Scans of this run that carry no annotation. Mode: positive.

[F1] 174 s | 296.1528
strong (>30%): 197.009 213.918 268.960 286.087 296.153
medium (5-30%): 123.113 127.075 139.112 212.925 216.967 248.940 257.056 269.736 276.933 277.067 278.893 279.000 291.037

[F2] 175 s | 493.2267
strong (>30%): 493.224
medium (5-30%): 435.218
weak (<5%): 163.080 182.033 233.050 241.928 242.931 312.892 331.816 388.304 390.357 400.845 402.157 415.884 447.838 463.466 474.157 476.220

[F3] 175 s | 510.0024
strong (>30%): 433.950 454.825 498.496 507.497 507.989
medium (5-30%): 226.968 228.914 320.919 340.932 344.816 361.901 369.383 375.992 395.484 399.134 464.047 475.458 498.993

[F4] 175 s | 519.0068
strong (>30%): 498.493 507.500 508.000
medium (5-30%): 95.009 257.939 306.872 326.071 385.885 386.468 407.342 437.816 453.941 463.047 475.174 480.475 490.034 511.450 516.506

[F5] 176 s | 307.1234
strong (>30%): 89.063 133.086 177.112 203.073 283.174 299.911 305.157 307.125
medium (5-30%): 144.080 155.028 159.047 167.091 202.109 243.841 247.094 251.081 285.065 290.915

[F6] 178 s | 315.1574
strong (>30%): 315.157
medium (5-30%): 196.090 233.069 277.096 293.149 295.921
weak (<5%): 133.089 207.876 218.100 222.171 227.100 245.872 251.071 260.911 264.053 265.894 275.087 276.906

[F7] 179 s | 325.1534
strong (>30%): 325.154
medium (5-30%): 184.089 202.096 209.034 228.068 246.893 248.085 279.888 282.904 283.691 288.007 290.085 295.107 297.109 308.902 309.912 323.103 323.144

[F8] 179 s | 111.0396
strong (>30%): 87.006 88.023 97.028
medium (5-30%): 74.975 90.949 93.987 102.034 109.038

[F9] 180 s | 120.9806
strong (>30%): 84.960 102.970 120.981

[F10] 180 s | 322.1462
strong (>30%): 181.056 194.941 206.091 210.065 233.068 237.121 260.912 277.095 278.027 281.923 292.938 293.036 306.904 319.909
medium (5-30%): 233.924 242.934 269.913 296.916

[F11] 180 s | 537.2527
strong (>30%): 537.249
medium (5-30%): 479.252
weak (<5%): 166.049 187.075 218.984 275.087 348.405 357.249 370.880 376.010 390.346 407.771 414.991 451.214 468.142 496.301 505.794 526.991

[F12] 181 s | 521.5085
strong (>30%): 498.493 507.500
medium (5-30%): 232.930 249.921 293.897 350.911 395.484 395.978 413.918 417.926 420.807 432.818 442.493 460.513 464.871 474.209 508.002 516.501

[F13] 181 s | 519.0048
strong (>30%): 507.497
medium (5-30%): 110.063 158.993 247.930 319.926 339.997 395.972 411.432 420.044 460.195 470.337 498.489 498.993 507.997 511.501 516.505 517.024 519.010

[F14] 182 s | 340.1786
strong (>30%): 340.179
weak (<5%): 193.071 205.051 228.109 229.163 256.878 260.857 272.884 276.858 278.922 281.080 297.105 306.102 307.921 308.086 338.112 338.175 338.661

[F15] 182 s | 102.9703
strong (>30%): 84.960 88.023
medium (5-30%): 91.030 100.032 102.972

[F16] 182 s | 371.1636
strong (>30%): 193.950 207.052 234.863 244.877 286.844 303.114 328.938 333.870 348.163 353.376 354.844 354.889 364.195
medium (5-30%): 233.068 316.875 350.902 363.039 369.166

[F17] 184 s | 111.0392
strong (>30%): 74.979 79.017 88.025 90.015 91.023 99.016 99.946
medium (5-30%): 99.890

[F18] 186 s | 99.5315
strong (>30%): 79.018 88.023 97.027
medium (5-30%): 87.004

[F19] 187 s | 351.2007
strong (>30%): 117.078 177.112 178.122 205.074 217.115 217.904 235.911 251.079 262.881 280.082 307.166 309.885 314.887 320.899 334.879 343.368 349.183 349.224

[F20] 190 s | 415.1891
strong (>30%): 277.101 392.186 392.692
medium (5-30%): 181.039 189.042 207.058 214.160 233.074 251.085 303.108 314.856 369.195 372.883 381.205 381.696 382.206 393.194 393.688

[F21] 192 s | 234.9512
strong (>30%): 216.941 234.952
medium (5-30%): 95.048 143.005 175.939 180.074 186.928 189.047 198.923 198.944 202.060 205.814 211.963 214.940 218.933 221.944 231.085 231.928

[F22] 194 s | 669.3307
strong (>30%): 669.332
medium (5-30%): 353.000 391.982 478.755 489.322 579.758 611.329 613.211 613.338
weak (<5%): 319.904 428.848 450.799 468.285 504.727 541.007 544.843 612.700 663.382

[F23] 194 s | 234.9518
strong (>30%): 234.951
medium (5-30%): 95.048 157.018 163.025 182.919 198.934 207.056 216.937 217.942 218.132 219.049 233.120
weak (<5%): 129.048 153.170

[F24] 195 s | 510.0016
strong (>30%): 498.496 507.503
medium (5-30%): 131.079 249.933 250.950 257.081 306.860 321.931 342.922 395.481 437.823 442.982 461.090 499.001 499.509 500.006 503.029 508.005

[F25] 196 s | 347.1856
strong (>30%): 347.187
medium (5-30%): 103.039 117.093 163.074 189.044 193.066 213.886 233.899 263.883 289.888 345.178
weak (<5%): 173.016 272.883 279.183 298.024 299.843 305.245 310.372

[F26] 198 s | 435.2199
strong (>30%): 89.059 133.086 177.112 435.217
medium (5-30%): 134.089 164.108 175.095 221.145 243.149 265.163 283.195 288.179 340.893 353.219 392.862 406.228 428.255 428.759

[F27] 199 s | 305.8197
strong (>30%): 305.823
medium (5-30%): 102.011 196.085 207.055 216.976 218.100 219.092 225.852 230.878 240.110 240.928 251.077 251.135 260.864 267.886 268.081 277.087 277.115

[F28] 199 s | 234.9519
strong (>30%): 234.951
medium (5-30%): 156.918 161.067 181.919 191.946 198.926 211.950 216.939 217.011 219.048
weak (<5%): 208.927 209.947 212.926 225.043

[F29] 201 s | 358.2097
strong (>30%): 103.077 103.102 133.089 139.067 177.118 244.912 262.918 268.875 284.182 294.815 318.877 324.910 327.886 328.928 358.205
medium (5-30%): 254.872 295.333 306.898

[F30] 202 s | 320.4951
strong (>30%): 187.034 189.047 196.914 218.094 232.935 233.071 234.076 240.117 277.097
medium (5-30%): 133.089 176.899 207.054 215.890 224.911 240.930 306.913 307.151 315.156

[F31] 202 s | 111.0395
strong (>30%): 87.005 88.024 97.028
medium (5-30%): 77.999 79.020 91.024 99.016
weak (<5%): 96.009

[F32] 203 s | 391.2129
strong (>30%): 391.213
medium (5-30%): 388.704 389.211 389.254
weak (<5%): 103.076 168.108 234.094 272.132 298.836 316.860 320.891 334.866 369.876 370.891 371.900 372.892 388.889 389.711

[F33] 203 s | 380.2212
strong (>30%): 89.061 103.076 133.086 177.111 233.072 363.156
medium (5-30%): 147.099 173.100 188.102 233.098 251.081 259.084 276.864 287.029 312.113 323.846 360.083 363.831

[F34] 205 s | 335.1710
strong (>30%): 333.062 335.171
medium (5-30%): 153.063 190.092 205.097 218.103 225.062 233.068 240.110 251.077 277.094 310.243 321.122
weak (<5%): 161.064 193.051 272.900 284.148 303.110

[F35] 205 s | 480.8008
strong (>30%): 89.059 133.086
medium (5-30%): 177.113 188.101 189.099 210.116 232.128 243.154 254.146 327.200 393.205 406.368 410.840 441.517 444.821 446.860 464.871 479.231

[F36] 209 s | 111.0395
strong (>30%): 88.022 97.029
medium (5-30%): 74.975 79.017 87.003 89.030

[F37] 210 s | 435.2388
strong (>30%): 435.238
medium (5-30%): 275.086 433.235
weak (<5%): 133.087 177.109 196.915 230.947 268.897 283.892 305.689 313.880 314.856 350.878 368.911 383.819 424.735 426.837 432.728

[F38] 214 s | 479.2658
strong (>30%): 479.264
medium (5-30%): 476.261 476.758
weak (<5%): 89.059 103.076 147.101 173.096 177.111 206.116 218.100 233.073 305.177 350.878 410.836 462.841 463.828 464.868 477.272

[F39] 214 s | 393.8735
strong (>30%): 177.111 393.874
medium (5-30%): 89.061 117.039 133.087 189.047 210.112 218.096 219.119 233.068 240.117 251.081 254.147 277.094 283.174 321.124 327.201 347.164

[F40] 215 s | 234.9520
strong (>30%): 198.935 234.953
medium (5-30%): 185.086 189.052 203.912 211.957 216.943 226.946 228.961

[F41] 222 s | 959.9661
strong (>30%): 959.966
medium (5-30%): 242.082 567.350 643.159 677.060 713.941 753.653 957.974
weak (<5%): 141.086 257.045 301.109 324.022 645.056 688.725 711.180 744.920 761.763 876.137

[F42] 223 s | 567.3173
strong (>30%): 567.317
medium (5-30%): 564.806
weak (<5%): 103.075 133.089 147.098 195.111 219.123 221.049 239.137 345.315 439.759 500.423 505.536 535.788 556.813 557.328 564.302 565.337

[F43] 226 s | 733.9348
strong (>30%): 133.086 177.114 309.192 733.934
medium (5-30%): 87.045 157.085 175.097 188.111 221.147 243.148 287.169 371.239 391.194 503.305 530.466 538.804 618.183 725.435

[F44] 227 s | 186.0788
strong (>30%): 84.959 102.968 124.972 125.989 127.113 140.971 143.998 152.930 162.009 166.995 170.959
medium (5-30%): 162.104 162.913 166.954 167.997 168.068 174.989 181.015

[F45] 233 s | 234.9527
strong (>30%): 234.953
medium (5-30%): 155.061 184.937 193.944 198.932 207.053 209.951 216.940 216.971 218.947 223.951 227.071
weak (<5%): 219.793

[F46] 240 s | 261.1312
strong (>30%): 261.132
medium (5-30%): 109.098 203.950 219.945 245.191 252.919
weak (<5%): 167.042 210.998 231.063 234.852 234.946 242.997

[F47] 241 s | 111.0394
strong (>30%): 88.024
medium (5-30%): 79.016 88.006 88.109 97.030 100.033

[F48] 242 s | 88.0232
strong (>30%): 79.519 88.023
medium (5-30%): 79.019
weak (<5%): 79.116

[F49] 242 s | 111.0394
strong (>30%): 87.003 88.024 97.028 99.014 108.020
medium (5-30%): 83.079 88.051
weak (<5%): 97.133

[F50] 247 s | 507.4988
strong (>30%): 498.491 507.501
medium (5-30%): 291.080 321.936 348.886 382.871 413.817 442.476 451.498 472.477 488.812 495.742 498.658 498.988 499.489 501.547 504.239 505.262

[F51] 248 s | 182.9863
strong (>30%): 97.956 127.114 133.978 154.964 159.970 161.100 163.962 172.969 177.976
medium (5-30%): 97.970 106.945 106.964 112.953 131.973 142.986 166.076 166.954 174.964

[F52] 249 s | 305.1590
strong (>30%): 305.161
medium (5-30%): 101.059 139.073 174.074 204.093 212.864 247.129 263.919 286.929 287.934 288.886 303.141
weak (<5%): 99.074 138.942 303.215

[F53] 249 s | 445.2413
strong (>30%): 445.240
medium (5-30%): 176.939 176.983 233.065 324.771 329.155 333.817 336.923 368.109 370.234 375.879 381.817 398.150 401.271 402.814 424.933 426.834 432.839

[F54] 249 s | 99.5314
strong (>30%): 79.017 88.025 97.007 97.031
medium (5-30%): 78.979 82.014 87.002 90.004

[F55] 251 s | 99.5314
strong (>30%): 79.017 88.022 97.029
medium (5-30%): 97.091 97.119
weak (<5%): 89.032

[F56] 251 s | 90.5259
strong (>30%): 88.023
medium (5-30%): 79.518 86.193

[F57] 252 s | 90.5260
strong (>30%): 79.018 88.023

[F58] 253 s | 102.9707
strong (>30%): 84.960 88.021 97.028 102.972
medium (5-30%): 88.009

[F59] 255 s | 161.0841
strong (>30%): 129.057 143.995
medium (5-30%): 84.957 97.972 125.973 139.049 152.020

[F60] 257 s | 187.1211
strong (>30%): 134.940 187.124
medium (5-30%): 113.966 152.955 168.988 176.975 181.120
weak (<5%): 104.854 170.981

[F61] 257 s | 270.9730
strong (>30%): 234.957 252.962
medium (5-30%): 113.085 130.998 198.929 198.964 206.879 209.112 216.944 218.064 223.016 224.886 231.924 247.084 253.950 254.903 254.950 266.946

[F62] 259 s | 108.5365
strong (>30%): 79.020 87.008 89.962
medium (5-30%): 88.024 97.089 99.104

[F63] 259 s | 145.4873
strong (>30%): 84.959 133.981 142.985 143.984
medium (5-30%): 86.957 96.993 99.005 106.970 107.964 124.973 134.981

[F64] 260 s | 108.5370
strong (>30%): 88.021 90.949 97.029
medium (5-30%): 87.063 98.926

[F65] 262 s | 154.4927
strong (>30%): 84.959 106.964 125.002 131.977 137.098

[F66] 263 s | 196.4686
strong (>30%): 176.979 184.963
medium (5-30%): 107.069 142.967 158.969 160.973 162.004 172.972 192.975

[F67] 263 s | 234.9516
strong (>30%): 234.951
medium (5-30%): 170.966 189.039 192.957 198.927 208.054 216.939 225.034

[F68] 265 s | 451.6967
strong (>30%): 440.190 440.693
medium (5-30%): 186.988 214.988 217.156 232.995 251.005 275.010 293.016 294.017 305.021 330.173 349.008 367.020 431.185 431.685 441.194 451.691

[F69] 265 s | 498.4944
strong (>30%): 203.127 249.006 274.080 282.151 316.840 325.026 339.926 370.876 391.358 391.871 406.784 424.837 434.820 445.927 453.067 453.941 476.149 490.971

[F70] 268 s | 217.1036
strong (>30%): 217.106
medium (5-30%): 105.074 174.084 192.985 195.047 198.962
weak (<5%): 127.953 206.984

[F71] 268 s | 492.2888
strong (>30%): 103.075 147.099 205.916 241.935 264.150 283.102 304.324 319.232 319.918 349.181 369.078 393.458 398.847 444.903 465.829 472.839 490.307 492.286

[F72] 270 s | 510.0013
strong (>30%): 498.493 507.497 507.996
medium (5-30%): 133.084 202.116 227.927 248.914 249.016 273.765 297.133 395.951 466.904 480.480 480.991 493.985 494.846 498.997 506.831

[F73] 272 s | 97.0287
strong (>30%): 95.014

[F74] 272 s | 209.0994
strong (>30%): 123.080 140.001 157.944 158.015 167.994 186.007 196.072 200.948 201.048 204.024
medium (5-30%): 96.012 170.964 176.019 177.053 178.055 179.835 184.962 205.032

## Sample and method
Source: Homo sapiens
Instrument: maXis
Preparation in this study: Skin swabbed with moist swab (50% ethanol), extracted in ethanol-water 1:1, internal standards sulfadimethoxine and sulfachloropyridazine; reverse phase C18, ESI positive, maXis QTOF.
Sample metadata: clinical group: healthy; extract: ethanol-water 1:1; material: facial skin swab; method: C18 reverse phase, ESI positive, maXis
Project: Shiseido skin samples
Keywords: skin, beauty products
Accession: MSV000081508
